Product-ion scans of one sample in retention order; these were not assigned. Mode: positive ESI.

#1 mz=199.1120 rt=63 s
peak,m/z,intensidade
1,110.0715,100
2,153.1028,19
3,86.0978,15
4,93.0456,7
5,83.0618,6
6,181.1046,5
7,178.1345,4
8,166.0601,4
9,120.0813,4
10,156.0767,3

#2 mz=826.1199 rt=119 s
peak,m/z,intensidade
1,622.0283,100
2,188.0711,36
3,623.0312,17
4,205.0972,13
5,189.0721,3

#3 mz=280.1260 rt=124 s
peak,m/z,intensidade
1,120.0810,100
2,166.0854,21
3,177.1026,13
4,87.0565,11
5,103.0560,10
6,121.0806,9
7,175.0909,8
8,131.0494,8
9,167.0880,7
10,112.0235,7

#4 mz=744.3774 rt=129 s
peak,m/z,intensidade
1,690.3441,100
2,744.3761,53
3,660.3340,49
4,726.3548,47
5,446.2054,36
6,215.1378,35
7,458.2006,32
8,430.2072,29
9,691.3440,28
10,476.2131,27

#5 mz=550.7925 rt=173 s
peak,m/z,intensidade
1,230.1135,100
2,337.2230,31
3,136.0754,19
4,365.2171,18
5,235.1439,16
6,183.1507,14
7,217.1337,13
8,213.0872,11
9,231.1154,10
10,252.1345,9

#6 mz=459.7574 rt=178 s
peak,m/z,intensidade
1,171.1493,100
2,360.6892,35
3,129.1011,22
4,86.0987,19
5,185.1640,18
6,200.1417,18
7,312.1725,17
8,199.1445,15
9,361.1943,14
10,229.1593,14

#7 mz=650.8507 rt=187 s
peak,m/z,intensidade
1,230.1132,100
2,213.1232,62
3,201.1237,22
4,300.1913,18
5,337.2234,18
6,365.2174,17
7,84.0464,16
8,136.0750,15
9,84.0818,15
10,173.1293,13

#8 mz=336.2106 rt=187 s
peak,m/z,intensidade
1,120.0810,100
2,195.1132,46
3,171.1504,42
4,217.1325,30
5,126.0543,29
6,86.0980,29
7,199.1463,28
8,169.1315,27
9,132.1017,19
10,245.1288,12

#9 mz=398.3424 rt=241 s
peak,m/z,intensidade
1,398.3399,100
2,173.0931,16
3,115.9589,16
4,259.1365,10
5,345.2402,9
6,261.9295,9
7,339.1777,8
8,192.9047,7
9,242.8750,7
10,300.9285,7

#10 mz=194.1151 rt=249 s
peak,m/z,intensidade
1,135.0440,100
2,107.0479,29
3,108.0534,11
4,135.1174,10
5,136.0486,9
6,102.9499,8
7,141.9780,8
8,124.1148,8
9,93.0668,7
10,109.9254,7

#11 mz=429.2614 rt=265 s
peak,m/z,intensidade
1,429.2589,100
2,134.1136,15
3,247.0785,12
4,115.0062,11
5,158.9646,11
6,218.0863,11
7,313.2093,10
8,106.0778,10
9,308.8919,10
10,339.8702,10

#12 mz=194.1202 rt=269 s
peak,m/z,intensidade
1,135.0444,100
2,107.0506,37
3,136.0491,14
4,194.1192,13
5,154.9430,7
6,170.9554,7
7,137.1076,7
8,133.0506,7
9,171.0292,7
10,134.0983,6

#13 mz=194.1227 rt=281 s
peak,m/z,intensidade
1,135.0443,100
2,107.0507,42
3,136.0461,12
4,125.0859,8
5,130.0529,7
6,152.0954,7
7,138.0842,7
8,147.0477,7
9,83.9521,6
10,79.0554,5

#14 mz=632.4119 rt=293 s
peak,m/z,intensidade
1,355.2635,100
2,356.2663,27
3,465.2546,24
4,373.2731,22
5,447.2427,17
6,431.2752,15
7,483.2617,8
8,374.2787,6
9,337.2543,6
10,466.2552,6

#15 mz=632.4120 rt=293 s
peak,m/z,intensidade
1,355.2628,100
2,465.2528,33
3,356.2657,32
4,431.2769,20
5,373.2753,19
6,447.2430,16
7,374.2761,8
8,466.2562,7
9,483.2626,7
10,448.2464,5

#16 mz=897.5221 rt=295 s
peak,m/z,intensidade
1,489.2362,100
2,491.2331,33
3,490.2390,22
4,453.2607,12
5,431.2725,7
6,454.2652,6
7,80.9521,6
8,432.2815,4
9,856.5234,4
10,861.5415,3

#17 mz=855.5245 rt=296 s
peak,m/z,intensidade
1,855.5344,100
2,465.2513,72
3,447.2417,41
4,466.2573,24
5,431.2774,20
6,483.2623,17
7,453.2614,15
8,84.0814,14
9,467.2583,8
10,129.1037,7

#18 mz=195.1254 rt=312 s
peak,m/z,intensidade
1,135.0446,100
2,107.0495,35
3,136.0489,18
4,98.9799,9
5,154.9483,8
6,154.0770,7
7,137.0477,5
8,77.0337,5

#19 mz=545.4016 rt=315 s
peak,m/z,intensidade
1,545.4019,100
2,306.8817,12
3,244.9656,11
4,416.2373,11
5,262.9221,10
6,304.8862,8
7,366.8531,8
8,234.9473,8
9,512.2996,8
10,135.0039,7

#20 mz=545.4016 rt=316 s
peak,m/z,intensidade
1,545.4026,100
2,210.0587,4
3,151.0033,4
4,200.9500,3
5,355.1574,3
6,108.0462,3
7,140.9581,3
8,90.9756,3
9,294.0888,3
10,337.0395,3

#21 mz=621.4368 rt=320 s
peak,m/z,intensidade
1,540.0063,100
2,477.9897,46
3,558.0192,41
4,475.9945,36
5,455.9881,21
6,393.9719,21
7,541.0059,16
8,413.9770,13
9,331.9539,12
10,457.9828,10

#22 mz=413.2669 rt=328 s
peak,m/z,intensidade
1,413.2628,100
2,98.0632,13
3,239.1733,11
4,230.9192,10
5,231.0989,9
6,184.0373,7
7,206.8921,7
8,157.0962,7
9,259.1180,7
10,96.9919,7

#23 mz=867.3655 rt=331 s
peak,m/z,intensidade
1,453.1695,100
2,454.1732,23
3,455.1745,10
4,649.0750,5
5,672.7795,5
6,437.1942,4
7,669.7438,3
8,120.0869,3

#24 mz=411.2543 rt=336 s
peak,m/z,intensidade
1,119.0857,100
2,90.9776,15
3,80.9496,15
4,82.9452,11
5,128.9562,7
6,91.0557,7
7,354.1937,7
8,250.8164,6
9,132.9870,6
10,203.9487,6

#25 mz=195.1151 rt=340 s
peak,m/z,intensidade
1,135.0432,100
2,107.0488,23
3,95.0489,11
4,121.0509,10
5,136.0460,8
6,153.9466,8
7,105.0470,8
8,113.0317,7
9,121.0304,6
10,142.9677,6

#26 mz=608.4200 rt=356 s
peak,m/z,intensidade
1,357.2794,100
2,358.2815,38
3,449.2590,26
4,467.2684,18
5,431.2445,15
6,450.2612,10
7,339.2726,8
8,432.2533,6
9,359.2843,6
10,413.2399,6

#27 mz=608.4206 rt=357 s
peak,m/z,intensidade
1,357.2800,100
2,358.2851,27
3,449.2556,24
4,467.2690,11
5,431.2469,11
6,450.2596,5
7,412.2752,5
8,243.2141,4
9,321.2575,4
10,432.2468,4

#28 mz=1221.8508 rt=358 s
peak,m/z,intensidade
1,829.5569,100
2,437.2651,63
3,830.5613,42
4,831.5637,16
5,438.2681,13
6,825.5554,9
7,824.5409,5
8,827.5493,4
9,826.5432,3

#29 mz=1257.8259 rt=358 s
peak,m/z,intensidade
1,473.2417,100
2,475.2397,28
3,474.2457,21
4,476.2382,8
5,866.5399,6
6,865.5362,5
7,867.5258,5
8,477.2453,4

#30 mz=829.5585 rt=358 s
peak,m/z,intensidade
1,437.2632,100
2,437.1966,37
3,829.5534,32
4,438.2687,28
5,415.2870,11
6,438.2021,6
7,826.5485,5
8,825.5366,5
9,439.2716,5
10,455.2678,5

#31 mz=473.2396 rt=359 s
peak,m/z,intensidade
1,437.2617,100
2,80.9484,82
3,416.2896,49
4,415.2812,43
5,82.9487,27
6,431.2415,23
7,413.2329,23
8,395.2348,22
9,433.2871,21
10,439.2711,16

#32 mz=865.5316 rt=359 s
peak,m/z,intensidade
1,473.2412,100
2,475.2409,47
3,474.2429,31
4,437.2569,19
5,80.9487,12
6,476.2436,10
7,477.2424,5
8,439.2715,4
9,435.2486,4
10,327.9478,3

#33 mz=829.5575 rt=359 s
peak,m/z,intensidade
1,437.2624,100
2,438.2749,21
3,437.1969,16
4,829.5588,10
5,438.1972,9
6,415.2836,8
7,184.0738,7
8,439.2741,5
9,550.4894,3
10,452.2681,3

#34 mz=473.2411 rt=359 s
peak,m/z,intensidade
1,80.9486,100
2,437.2628,85
3,415.2843,51
4,431.2436,44
5,82.9457,37
6,433.2917,24
7,413.2401,22
8,416.2856,17
9,447.2354,13
10,467.2666,12

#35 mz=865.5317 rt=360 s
peak,m/z,intensidade
1,473.2430,100
2,474.2456,39
3,475.2375,38
4,437.2666,29
5,80.9476,20
6,438.2720,10
7,82.9450,8
8,686.6463,5
9,603.2004,5
10,242.9614,4

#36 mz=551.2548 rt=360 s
peak,m/z,intensidade
1,437.2618,100
2,438.2662,44
3,415.2820,41
4,505.2574,25
5,449.2558,17
6,140.0708,16
7,490.1903,14
8,128.9590,11
9,155.0837,11
10,283.0658,10

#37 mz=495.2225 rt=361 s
peak,m/z,intensidade
1,437.2632,100
2,438.2724,21
3,439.2711,13
4,432.1962,10
5,261.1387,8
6,455.2681,7
7,437.3648,7
8,158.9611,7
9,495.2253,7
10,200.9483,7

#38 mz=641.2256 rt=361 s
peak,m/z,intensidade
1,437.2646,100
2,438.2689,28
3,573.2451,26
4,431.2470,23
5,397.8571,19
6,593.1500,16
7,442.3375,14
8,97.9984,13
9,185.1517,12
10,247.0688,12

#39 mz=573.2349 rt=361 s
peak,m/z,intensidade
1,437.2667,100
2,438.2767,26
3,505.2517,25
4,355.9213,12
5,80.9491,12
6,507.2093,10
7,320.8964,10
8,349.9966,9
9,437.0953,9
10,244.8717,9

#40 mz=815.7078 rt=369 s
peak,m/z,intensidade
1,184.0737,100
2,336.9241,17
3,86.0962,9
4,756.1885,9
5,378.9153,9
6,169.1029,8
7,186.0806,7
8,313.1820,7
9,104.1105,7
10,765.1490,7

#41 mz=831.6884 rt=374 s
peak,m/z,intensidade
1,184.0753,100
2,226.9505,25
3,186.0768,17
4,383.2802,16
5,704.8945,14
6,342.8618,12
7,572.8931,11
8,283.0210,11
9,290.1241,11
10,274.8838,10

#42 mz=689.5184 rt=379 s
peak,m/z,intensidade
1,689.5136,100
2,437.2683,11
3,495.2415,7
4,525.0986,7
5,646.3641,7
6,302.9077,7
7,355.2565,7
8,226.9523,6
9,654.5247,6
10,491.0672,6

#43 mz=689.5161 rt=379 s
peak,m/z,intensidade
1,689.5208,100
2,128.9533,5
3,317.1997,5
4,168.9510,4
5,356.2568,4
6,146.9804,4
7,355.2626,4
8,511.1383,4
9,80.9501,3
10,186.9106,3

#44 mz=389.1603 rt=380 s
peak,m/z,intensidade
1,247.0447,100
2,211.0236,33
3,287.0534,31
4,305.0652,29
5,229.0373,19
6,213.0240,15
7,323.0867,13
8,249.0521,10
9,212.0234,10
10,230.0316,9

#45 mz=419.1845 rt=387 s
peak,m/z,intensidade
1,419.1825,100
2,146.9817,16
3,321.1465,14
4,285.1147,14
5,83.0641,9
6,126.0524,8
7,292.3007,8
8,128.9563,8
9,184.0788,7
10,319.0495,7

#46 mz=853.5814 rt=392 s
peak,m/z,intensidade
1,853.5867,100
2,226.9509,17
3,671.6582,16
4,671.6080,14
5,184.0758,13
6,794.6075,10
7,308.9323,10
8,795.6442,10
9,204.0944,9
10,174.9556,8

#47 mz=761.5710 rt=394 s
peak,m/z,intensidade
1,761.5726,100
2,184.0750,70
3,158.9618,26
4,216.9237,19
5,352.8964,16
6,252.8741,16
7,490.8762,14
8,90.9758,13
9,226.9480,11
10,218.9230,11

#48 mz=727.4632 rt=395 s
peak,m/z,intensidade
1,727.4603,100
2,320.8642,27
3,252.8758,16
4,475.7695,14
5,336.9387,14
6,184.8927,13
7,226.9486,12
8,388.8555,11
9,389.1994,10
10,135.1157,10

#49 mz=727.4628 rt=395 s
peak,m/z,intensidade
1,727.4622,100
2,320.8546,14
3,603.5613,10
4,146.9901,10
5,184.8875,9
6,388.8529,8
7,573.5045,7
8,216.9267,7
9,691.4362,7
10,252.8751,6

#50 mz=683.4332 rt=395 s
peak,m/z,intensidade
1,683.4398,100
2,264.9286,16
3,411.1217,11
4,310.8443,11
5,180.9346,10
6,226.9474,10
7,393.0079,9
8,680.5264,8
9,600.3882,7
10,140.0683,7

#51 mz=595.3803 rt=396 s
peak,m/z,intensidade
1,595.3818,100
2,90.9776,21
3,200.9515,17
4,252.8751,16
5,509.2775,11
6,226.9520,9
7,95.0103,9
8,144.0060,9
9,255.9653,8
10,184.8909,7

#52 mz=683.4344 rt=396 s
peak,m/z,intensidade
1,683.4368,100
2,657.8686,13
3,359.0283,12
4,355.0739,11
5,297.2239,11
6,320.8710,10
7,145.1219,9
8,140.0690,9
9,343.7693,9
10,280.9431,9

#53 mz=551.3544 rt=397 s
peak,m/z,intensidade
1,551.3505,100
2,140.0671,13
3,171.0620,11
4,303.1983,11
5,533.0239,10
6,80.9505,9
7,538.2619,9
8,535.3193,8
9,281.0151,8
10,345.2384,8

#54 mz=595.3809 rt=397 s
peak,m/z,intensidade
1,595.3815,100
2,184.8889,41
3,252.8721,33
4,200.9528,18
5,216.9440,17
6,226.9506,13
7,178.0182,12
8,225.8820,11
9,550.0621,11
10,592.3793,11

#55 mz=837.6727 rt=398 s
peak,m/z,intensidade
1,184.0722,100
2,778.6069,75
3,654.6187,62
4,226.9513,52
5,655.6187,47
6,185.0742,36
7,146.9808,25
8,780.6138,17
9,128.9515,14
10,779.6033,13

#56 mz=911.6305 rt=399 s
peak,m/z,intensidade
1,911.6219,100
2,226.9537,53
3,200.9521,24
4,344.2328,12
5,404.9057,12
6,640.9870,12
7,301.2139,12
8,378.9153,10
9,518.9125,10
10,585.2401,10

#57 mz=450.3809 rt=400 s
peak,m/z,intensidade
1,315.1882,100
2,309.1648,69
3,184.8846,53
4,389.2299,53
5,128.9513,46
6,91.0552,44
7,141.1857,44
8,176.0664,38
9,270.0913,38
10,145.1250,37

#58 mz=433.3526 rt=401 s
peak,m/z,intensidade
1,90.9760,100
2,158.9622,57
3,184.8890,22
4,429.3123,10
5,372.2758,10
6,430.2806,10
7,153.1269,8
8,431.2736,8
9,176.9745,7
10,299.1316,7

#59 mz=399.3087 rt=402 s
peak,m/z,intensidade
1,399.3082,100
2,264.2715,12
3,184.0771,10
4,105.0232,9
5,335.2192,9
6,339.2771,7
7,397.2596,7
8,152.9937,7
9,132.9909,6
10,184.8855,6

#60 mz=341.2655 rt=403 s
peak,m/z,intensidade
1,341.2634,100
2,97.1032,10
3,83.0856,10
4,77.0423,9
5,322.3272,9
6,123.1109,8
7,156.1390,8
8,81.0690,7
9,166.1297,6
10,164.1494,5

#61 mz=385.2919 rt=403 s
peak,m/z,intensidade
1,385.2913,100
2,184.8912,12
3,327.2228,7
4,326.1462,6
5,289.0847,6
6,93.0712,6
7,176.1556,6
8,202.8995,6
9,382.2778,5
10,80.9497,5

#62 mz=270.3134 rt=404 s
peak,m/z,intensidade
1,270.3147,100
2,186.2200,20
3,102.1285,10
4,144.0891,8
5,88.0782,6
6,185.8910,6
7,165.0551,4
8,184.2047,4
9,186.8868,3

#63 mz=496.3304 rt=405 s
peak,m/z,intensidade
1,158.9625,100
2,226.9517,89
3,90.9777,42
4,496.3355,20
5,128.9534,20
6,361.2187,11
7,301.0306,10
8,224.8884,10
9,321.2245,10
10,287.0079,9

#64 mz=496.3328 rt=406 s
peak,m/z,intensidade
1,158.9641,100
2,226.9525,91
3,90.9767,53
4,496.3383,39
5,184.8873,12
6,253.1089,10
7,83.0617,9
8,465.3917,7
9,227.9577,7
10,140.9580,7

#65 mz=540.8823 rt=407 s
peak,m/z,intensidade
1,200.9546,100
2,336.9300,14
3,282.2815,9
4,256.2609,8
5,398.3698,6
6,538.2629,5
7,266.9763,5
8,447.7277,5
9,132.9859,5
10,224.8814,5

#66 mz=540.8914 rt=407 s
peak,m/z,intensidade
1,200.9527,100
2,256.2585,9
3,282.2841,6
4,226.8802,5
5,336.9312,5
6,226.9557,5
7,90.9775,5
8,133.9676,5
9,538.5851,4
10,212.1012,4

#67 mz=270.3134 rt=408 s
peak,m/z,intensidade
1,270.3155,100
2,186.2218,20
3,111.0795,6
4,137.1342,6
5,139.1123,5
6,107.0889,5
7,94.0744,5
8,187.2221,5
9,101.0561,4
10,230.1450,3

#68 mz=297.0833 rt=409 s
peak,m/z,intensidade
1,90.9770,100
2,184.8882,16
3,158.9635,15
4,238.1364,10
5,281.0497,9
6,96.0779,9
7,100.0847,8
8,295.1531,7
9,266.9993,7
10,185.8845,7

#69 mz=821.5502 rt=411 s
peak,m/z,intensidade
1,184.0743,100
2,821.5553,37
3,640.6053,11
4,124.9988,10
5,200.9532,9
6,185.0759,7
7,186.0756,6
8,216.9229,6
9,86.0960,5
10,158.9630,5

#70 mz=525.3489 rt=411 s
peak,m/z,intensidade
1,525.3523,100
2,320.8693,30
3,252.8764,24
4,522.5867,14
5,283.2631,13
6,184.8936,11
7,268.2654,10
8,247.2412,9
9,321.8617,9
10,198.8655,9

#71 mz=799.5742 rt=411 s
peak,m/z,intensidade
1,184.0742,100
2,355.2687,31
3,356.2664,10
4,373.2779,9
5,337.2540,9
6,226.9510,8
7,185.0748,8
8,727.5258,8
9,252.8749,7
10,158.9658,5

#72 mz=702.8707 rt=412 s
peak,m/z,intensidade
1,226.9521,100
2,90.9770,27
3,362.9299,18
4,362.8537,15
5,158.9621,14
6,342.1472,8
7,225.9522,7
8,198.9581,6
9,310.3190,6
10,456.8506,6

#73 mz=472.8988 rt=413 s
peak,m/z,intensidade
1,471.3296,100
2,200.9546,29
3,158.9641,13
4,470.0997,9
5,345.2376,8
6,358.3366,7
7,164.0696,7
8,184.8822,6
9,288.9387,6
10,319.0551,6

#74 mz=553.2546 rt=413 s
peak,m/z,intensidade
1,553.2537,100
2,550.6243,28
3,216.9239,13
4,419.1862,11
5,551.6292,10
6,420.1837,10
7,437.2646,5
8,158.9636,5
9,217.0489,5
10,269.2979,5

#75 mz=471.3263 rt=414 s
peak,m/z,intensidade
1,471.3320,100
2,200.9498,57
3,158.9691,17
4,184.8883,17
5,226.9547,13
6,469.3759,13
7,132.9694,12
8,132.9920,12
9,241.2396,12
10,457.3248,12

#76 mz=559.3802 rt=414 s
peak,m/z,intensidade
1,559.3823,100
2,226.9538,69
3,90.9778,39
4,216.9263,23
5,128.9498,19
6,218.9109,16
7,489.2504,14
8,240.2293,13
9,416.2790,13
10,448.3199,13

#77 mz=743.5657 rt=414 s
peak,m/z,intensidade
1,200.9529,100
2,336.9270,68
3,743.5593,57
4,184.0723,25
5,226.9505,24
6,264.9275,14
7,336.8485,11
8,140.0653,10
9,404.9128,9
10,415.2984,9

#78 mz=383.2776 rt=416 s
peak,m/z,intensidade
1,383.2730,100
2,235.0781,10
3,154.0464,10
4,164.9171,10
5,145.0209,8
6,363.1711,8
7,80.9508,8
8,97.0984,8
9,184.8938,7
10,163.1487,6

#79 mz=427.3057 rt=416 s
peak,m/z,intensidade
1,90.9779,100
2,427.3023,76
3,158.9636,46
4,189.0148,20
5,184.8882,19
6,226.9507,8
7,153.0666,8
8,334.3583,6
9,108.9849,5
10,295.1906,5

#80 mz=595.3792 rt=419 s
peak,m/z,intensidade
1,527.3932,100
2,528.3995,57
3,252.8763,14
4,184.8880,11
5,529.3954,10
6,200.9495,8
7,226.9501,7
8,593.4246,7
9,111.0426,6
10,89.0711,5

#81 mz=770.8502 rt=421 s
peak,m/z,intensidade
1,226.9518,100
2,158.9640,28
3,362.9265,24
4,200.9486,13
5,430.9101,10
6,90.9771,9
7,294.9405,9
8,226.8822,9
9,561.1248,5
10,404.9141,5

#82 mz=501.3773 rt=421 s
peak,m/z,intensidade
1,501.3753,100
2,90.9769,51
3,158.9629,51
4,226.9504,46
5,184.8886,26
6,252.8798,10
7,320.8680,6
8,113.0991,5
9,227.9577,5
10,289.1107,4

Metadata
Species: Parabacteroides merdae
Instrument: maXis
Strain: Parabacteroides merdae CL03T12C32
Time: 72 h anaerobic incubation
Method: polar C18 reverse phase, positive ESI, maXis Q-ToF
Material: bacterial culture
Medium: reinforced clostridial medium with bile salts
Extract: methanol
Data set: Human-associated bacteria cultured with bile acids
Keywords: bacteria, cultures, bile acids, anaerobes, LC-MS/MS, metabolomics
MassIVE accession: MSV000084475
